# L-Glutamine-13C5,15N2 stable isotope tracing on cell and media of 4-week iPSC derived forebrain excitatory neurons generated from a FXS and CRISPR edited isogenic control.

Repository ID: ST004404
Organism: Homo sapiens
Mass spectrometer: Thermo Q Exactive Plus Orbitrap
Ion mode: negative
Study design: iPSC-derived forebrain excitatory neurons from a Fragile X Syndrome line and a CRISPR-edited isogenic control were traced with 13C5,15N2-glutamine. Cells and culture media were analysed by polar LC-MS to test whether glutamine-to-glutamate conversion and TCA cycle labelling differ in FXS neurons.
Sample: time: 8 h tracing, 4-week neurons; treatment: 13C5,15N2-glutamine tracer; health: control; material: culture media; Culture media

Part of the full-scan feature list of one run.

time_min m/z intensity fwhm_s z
4.91 162.022 1.1e5 19 -
4.91 97.003 1.0e5 13 -
4.91 84.027 9.1e4 16 -
4.94 160.061 2.4e5 27 -
4.94 657.099 1.4e5 23 1
4.94 288.986 8.9e4 11 -
4.94 72.008 8.3e4 99 -
4.94 141.030 7.9e4 20 -
4.94 270.976 8.5e4 13 -
4.96 148.062 1.1e5 20 -
4.96 203.057 9.6e4 23 -
4.98 588.127 2.3e5 12 -
4.98 489.035 1.8e5 10 1
4.98 413.053 1.4e5 10 -
4.98 143.035 9.4e4 22 -
4.98 190.062 8.6e4 22 -
5.01 79.955 1.2e5 7 -
5.01 164.115 7.9e4 286 -
5.03 299.066 1.7e5 10 -
5.06 566.145 3.1e5 10 1
5.06 519.155 9.3e4 11 1
5.10 103.039 2.2e5 33 -
5.10 419.043 1.2e5 14 1
5.13 322.069 2.5e5 10 1
5.13 146.965 1.7e5 10 -
5.15 137.103 3.9e5 10 -
5.15 110.071 1.4e5 28 -
5.17 92.024 6.3e5 6 -
5.17 209.949 2.9e5 9 -
5.20 82.040 5.3e5 9 -
5.20 80.964 4.2e5 7 -
5.20 237.208 1.4e5 7 -
5.20 117.055 7.9e4 24 -
5.22 79.954 4.3e5 9 -
5.22 114.018 2.7e5 6 -
5.22 235.076 2.3e5 6 -
5.22 154.061 2.1e5 27 -
5.22 237.068 2.0e5 3 -
5.22 230.105 1.7e5 7 -
5.22 224.094 1.6e5 7 -
5.22 236.974 1.5e5 7 -
5.22 158.035 1.5e5 6 -
5.22 226.073 1.4e5 4 -
5.22 76.987 1.3e5 10 -
5.22 147.030 1.3e5 6 -
5.22 104.024 1.2e5 10 -
5.22 117.045 1.2e5 6 -
5.22 199.073 1.2e5 7 -
5.22 239.105 1.1e5 5 -
5.22 176.057 1.1e5 6 -
5.22 177.041 1.0e5 6 -
5.22 218.068 1.0e5 6 -
5.22 152.082 9.9e4 40 -
5.22 269.116 9.8e4 6 -
5.22 222.078 9.6e4 5 -
5.22 201.089 9.5e4 6 -
5.22 266.116 9.1e4 7 -
5.22 257.115 9.1e4 5 -
5.22 182.046 9.0e4 6 -
5.22 244.083 8.9e4 3 -
5.22 212.057 8.9e4 6 -
5.22 267.100 8.4e4 5 -
5.22 141.029 8.2e4 6 -
5.22 72.992 8.1e4 9 -
5.22 155.045 8.1e4 11 -
5.22 217.083 8.0e4 9 -
5.22 219.077 7.9e4 19 -
5.22 197.069 7.5e4 14 -
5.22 158.054 7.3e4 6 -
5.22 187.081 7.3e4 6 -
5.22 119.043 7.2e4 10 -
5.22 149.082 7.1e4 9 -
5.25 137.103 5.6e5 7 -
5.25 131.083 3.6e5 21 -
5.25 112.016 1.5e5 7 -
5.25 735.272 9.2e4 23 -
5.27 79.955 5.5e5 6 -
5.27 223.074 9.8e4 6 -
5.32 237.062 1.5e5 13 -
5.34 75.007 3.9e5 10 -
5.34 113.019 1.7e5 17 -
5.34 237.057 1.3e5 9 -
5.34 185.118 8.6e4 105 -
5.34 113.060 7.1e4 29 -
5.36 76.969 6.5e5 124 -
5.36 112.016 5.9e5 9 -
5.36 236.971 2.3e5 10 -
5.36 164.046 1.3e5 8 -
5.36 158.013 1.0e5 17 -
5.37 237.212 1.7e5 7 -
5.37 242.105 9.0e4 6 -
5.37 229.084 7.5e4 5 -
5.39 156.006 3.8e5 17 -
5.39 267.073 2.6e5 18 -
5.39 115.026 2.0e5 9 -
5.39 113.013 1.9e5 20 -
5.39 160.019 1.1e5 16 -
5.39 157.009 1.1e5 17 -
5.39 96.984 7.1e4 7 -
5.41 157.003 1.3e5 20 -
5.41 462.193 8.7e4 14 -
5.44 80.964 5.3e5 10 -
5.44 237.072 3.0e5 20 -
5.44 237.068 2.8e5 6 -
5.44 115.026 1.8e5 10 -
5.44 129.038 9.7e4 24 -
5.44 106.042 9.6e4 7 -
5.44 97.044 7.8e4 14 -
5.44 277.071 7.5e4 26 -
5.46 237.111 3.3e5 15 -
5.48 131.083 4.3e5 7 -
5.48 75.007 3.9e5 7 -
5.48 228.089 2.3e5 5 -
5.48 299.092 2.2e5 23 -
5.48 110.043 1.7e5 8 -
5.48 275.048 1.2e5 28 -
5.48 227.106 9.8e4 11 -
5.48 240.084 8.9e4 4 -
5.48 241.085 8.4e4 12 -
5.48 130.091 8.2e4 8 -
5.51 126.904 1.1e5 16 -
5.53 240.090 7.3e5 24 1
5.53 137.103 6.6e5 21 -
5.53 150.066 6.6e5 58 -
5.53 82.040 6.0e5 11 -
5.53 144.056 3.5e5 37 -
5.53 114.018 2.6e5 17 -
5.53 225.089 2.1e5 8 -
5.53 158.071 1.4e5 13 -
5.53 126.055 8.2e4 45 -
5.53 237.107 4.3e5 23 -
5.53 236.974 3.2e5 10 -
5.53 478.189 1.6e5 26 -
5.55 159.067 5.9e5 59 -
5.55 122.975 5.9e5 85 -
5.55 115.075 5.4e5 151 -
5.55 235.076 3.0e5 7 -
5.55 210.078 2.1e5 34 -
5.55 237.054 2.0e5 8 -
5.55 237.206 1.4e5 10 -
5.55 253.086 1.1e5 8 -
5.55 255.100 1.1e5 7 -
5.55 226.073 1.0e5 7 -
5.55 243.100 9.6e4 6 -
5.55 143.035 7.6e4 14 -
5.58 427.103 9.5e4 23 -
5.60 148.043 6.3e5 9 -
5.60 131.090 5.6e5 4 -
5.60 223.074 7.2e4 14 -
5.62 448.180 1.8e5 49 1
5.62 140.071 1.1e5 47 -
5.65 82.040 5.2e5 25 -
5.65 94.003 1.3e5 7 -
5.65 335.069 9.5e4 27 -
5.65 137.046 8.7e4 19 -
5.65 94.040 8.5e4 14 -
5.65 141.066 8.4e4 72 -
5.65 125.071 7.7e4 25 -
5.65 513.147 1.7e5 43 1
5.67 136.051 5.9e5 7 -
5.67 81.044 4.6e5 9 -
5.67 162.066 4.0e5 42 -
5.67 187.062 3.4e5 48 -
5.67 189.078 3.4e5 33 -
5.67 177.077 3.1e5 58 -
5.67 190.073 2.1e5 34 -
5.67 213.089 2.0e5 36 -
5.67 203.093 1.5e5 37 -
5.67 158.071 1.3e5 9 -
5.67 188.057 1.2e5 14 -
5.67 230.105 1.1e5 5 -
5.67 735.272 1.1e5 13 -
5.67 441.166 1.1e5 10 -
5.67 414.101 1.1e5 7 -
5.67 169.051 9.9e4 14 -
5.67 200.057 9.6e4 17 -
5.67 158.035 9.5e4 22 -
5.67 188.094 9.3e4 6 -
5.67 177.041 8.9e4 25 -
5.67 180.077 7.9e4 17 -
5.67 211.073 7.8e4 14 -
5.67 147.030 7.5e4 6 -
5.67 205.073 7.4e4 14 -
5.67 252.100 7.2e4 10 -
5.68 458.201 1.4e5 16 1
5.70 413.053 1.8e5 9 -
5.70 150.043 1.8e5 16 -
5.70 757.254 1.1e5 16 -
5.70 158.126 8.0e4 103 -
5.70 429.119 2.6e5 10 1
5.70 419.043 1.3e5 9 1
5.70 265.050 1.1e5 20 -
5.72 519.155 1.1e5 9 1
5.72 132.032 1.1e5 19 -
5.72 135.011 8.2e4 80 -
5.72 489.035 2.5e5 8 1
5.74 76.969 7.5e5 23 -
5.74 154.057 2.5e5 16 -
5.77 124.990 6.8e5 14 -
5.77 299.066 2.3e5 13 1
5.77 365.038 1.0e5 13 -
5.77 463.164 8.1e4 8 -
5.77 192.033 7.7e4 35 -
5.79 119.034 3.9e5 22 -
5.79 106.980 1.8e5 36 -
5.79 93.045 1.0e5 22 -
5.82 93.033 5.0e5 119 -
5.82 75.007 4.1e5 20 -
5.82 114.018 2.3e5 71 -
5.82 116.034 2.2e5 25 -
5.82 322.069 1.5e5 10 -
5.82 225.064 1.2e5 12 1
5.82 126.019 7.3e4 49 -
5.84 189.040 9.8e4 19 -
5.84 194.905 9.1e4 70 -
5.86 416.098 3.6e5 26 1
5.86 127.075 7.5e4 90 -
5.89 116.927 1.3e5 77 -
5.94 228.089 1.6e5 3 -
5.94 230.105 1.2e5 3 -
5.94 239.105 9.7e4 8 -
5.94 155.045 9.2e4 33 -
5.94 224.094 8.1e4 4 -
5.94 230.068 7.3e4 4 -
6.03 76.969 7.3e5 10 -
6.06 151.025 3.4e5 20 -
6.06 76.003 1.1e5 4 -
6.06 180.957 7.1e4 36 -
6.08 75.007 4.4e5 57 -
6.11 136.051 5.2e5 9 -
6.11 228.932 1.6e5 42 -
6.11 255.100 8.9e4 4 -
6.13 90.008 5.0e5 81 -
6.13 201.078 2.1e5 81 -
6.13 225.089 2.0e5 4 -
6.13 174.066 1.9e5 19 -
6.13 100.984 1.8e5 91 -
6.13 228.089 1.7e5 4 -
6.13 212.094 1.7e5 52 -
6.13 89.013 1.6e5 45 -
6.13 155.035 1.4e5 17 -
6.13 243.100 1.4e5 4 -
6.13 158.035 1.3e5 19 -
6.13 211.073 1.2e5 20 -
6.13 199.062 1.2e5 19 -
6.13 169.051 1.2e5 22 -
6.13 182.046 1.1e5 10 -
6.13 115.029 1.1e5 16 -
6.13 206.046 1.1e5 44 -
6.13 239.105 1.1e5 4 -
6.13 241.084 1.0e5 6 -
6.13 229.084 9.5e4 6 -
6.13 226.073 9.5e4 4 -
6.13 172.051 9.1e4 16 -
6.13 224.094 9.0e4 4 -
6.13 246.100 8.3e4 3 -
6.13 147.055 8.0e4 39 -
6.13 257.116 7.9e4 4 -
6.13 232.084 7.7e4 4 -
6.13 190.062 7.1e4 6 -
6.15 162.959 2.8e5 45 -
6.15 294.994 8.0e4 15 -
6.20 186.078 6.0e5 22 1
6.20 147.067 5.6e5 19 -
6.20 175.062 5.2e5 19 -
6.20 172.062 4.0e5 22 -
6.20 160.051 3.1e5 20 -
6.20 133.040 2.7e5 20 -
6.20 119.024 2.6e5 20 -
6.20 225.089 1.8e5 3 -
6.20 161.082 1.8e5 22 -
6.20 76.003 1.6e5 9 -
6.20 148.062 1.3e5 16 -
6.20 176.082 1.2e5 19 -
6.20 98.035 1.1e5 17 -
6.20 172.070 1.1e5 9 -
6.20 176.046 1.1e5 22 -
6.20 199.073 1.1e5 20 -
6.20 255.100 1.1e5 3 -
6.20 203.057 9.3e4 12 -
6.20 224.094 8.8e4 3 -
6.20 232.084 8.6e4 3 -
6.20 95.060 8.4e4 45 -
6.20 240.089 8.1e4 3 -
6.23 134.071 2.1e5 23 -
6.23 164.082 1.6e5 19 -
6.23 104.024 9.2e4 14 -
6.23 117.045 7.8e4 52 -
6.25 81.044 7.0e5 65 -
6.25 119.060 2.0e5 20 -
6.25 135.030 1.8e5 7 -
6.25 228.089 1.8e5 6 -
6.25 94.003 1.7e5 14 -
6.25 160.062 1.5e5 14 -
6.25 115.014 1.3e5 9 -
6.25 242.104 1.0e5 6 -
6.25 152.995 9.6e4 20 -
6.25 122.071 9.2e4 19 -
6.25 215.093 8.4e4 19 -
6.25 94.040 7.9e4 14 -
6.25 79.029 7.8e4 22 -
6.25 201.089 7.3e4 16 -
6.25 204.913 7.3e4 41 -
6.25 121.059 7.2e4 12 -
6.25 126.030 7.1e4 29 -
6.25 223.074 7.1e4 13 -
6.28 194.939 1.2e5 51 -
6.30 154.946 6.7e5 71 -
6.30 174.954 1.6e5 71 -
6.30 117.067 1.3e5 16 -
6.30 122.966 1.1e5 49 -
6.30 128.071 7.5e4 38 -
6.30 258.921 7.3e4 66 -
6.32 136.051 4.5e5 10 1
6.32 173.957 2.2e5 71 -
6.32 255.133 1.6e5 14 1
6.32 90.970 1.2e5 84 -
6.32 290.037 1.0e5 14 -
6.32 132.039 7.9e4 12 -
6.35 121.087 4.2e5 17 -
6.35 167.057 8.8e4 80 -
6.40 253.117 7.8e4 6 -
6.42 76.969 7.5e5 41 -
6.44 317.099 1.1e5 10 -
6.44 80.010 1.0e5 87 -
6.44 137.046 7.9e4 9 -
6.44 188.939 7.2e4 42 -
6.47 230.105 1.1e5 3 -
6.47 182.046 7.4e4 6 -
6.47 153.066 7.1e4 27 -
6.49 254.015 1.5e5 67 -
6.57 119.072 3.0e5 19 -
6.57 140.985 9.2e4 57 -
6.59 93.008 2.9e5 16 -
6.59 105.018 2.0e5 25 -
6.59 94.003 1.9e5 7 -
6.59 150.030 1.8e5 14 -
6.59 200.094 1.4e5 22 -
6.59 135.067 1.3e5 13 -
6.59 111.008 1.3e5 57 -
6.59 133.065 1.0e5 100 -
6.59 103.998 8.5e4 104 -
6.59 203.057 8.3e4 20 -
6.59 104.024 7.7e4 9 -
6.59 115.052 7.5e4 20 -
6.59 185.046 7.2e4 22 -
6.59 201.089 7.1e4 13 -
6.61 134.035 7.2e5 22 1
6.61 122.035 6.6e5 22 -
6.61 107.024 4.5e5 16 -
6.61 173.046 2.6e5 22 -
6.61 202.073 2.5e5 22 -
6.61 146.035 2.5e5 16 -
6.61 116.024 2.1e5 20 -
6.61 185.082 1.9e5 22 -
6.61 123.019 1.9e5 14 -
6.61 152.046 1.8e5 20 -
6.61 225.089 1.6e5 10 -
6.61 76.003 1.6e5 6 -
6.61 191.056 1.6e5 81 -
6.61 188.057 1.3e5 20 -
6.61 117.020 1.3e5 10 -
6.61 156.056 1.3e5 22 -
6.61 155.035 1.2e5 14 -
6.61 162.078 1.2e5 14 -
6.61 169.051 1.1e5 22 -
6.61 200.057 1.1e5 17 -
6.61 162.030 1.1e5 6 -
6.61 115.014 9.9e4 6 -
6.61 135.019 9.5e4 22 -
6.61 218.022 9.5e4 20 -
6.61 226.073 8.9e4 6 -
6.61 199.073 8.6e4 22 -
6.61 213.078 8.4e4 43 -
6.61 190.062 8.4e4 9 -
6.61 158.035 8.3e4 22 -
6.61 72.008 7.4e4 97 -
6.61 170.046 7.4e4 16 -
6.64 242.041 3.1e5 20 1
6.64 405.105 2.4e5 12 1
6.64 163.039 1.0e5 17 -
6.64 151.061 1.0e5 22 -
6.64 421.079 8.4e4 14 1
6.64 265.044 1.6e5 16 -
6.66 354.032 6.1e5 14 1
6.66 149.045 3.4e5 23 -
6.66 391.155 1.5e5 15 -
6.66 258.015 7.2e4 20 -
6.67 399.097 1.3e5 11 1
6.69 170.996 5.0e5 22 -
6.69 232.925 2.7e5 68 -
6.69 389.143 1.8e5 12 -
6.69 283.069 1.3e5 16 1
6.69 427.087 9.3e4 15 1
6.69 208.068 8.6e4 19 -
6.71 96.976 2.2e5 176 -
6.71 308.013 1.7e5 22 -
6.71 155.946 7.3e4 68 -
6.76 253.087 2.5e5 16 1
6.78 101.023 4.0e5 329 -
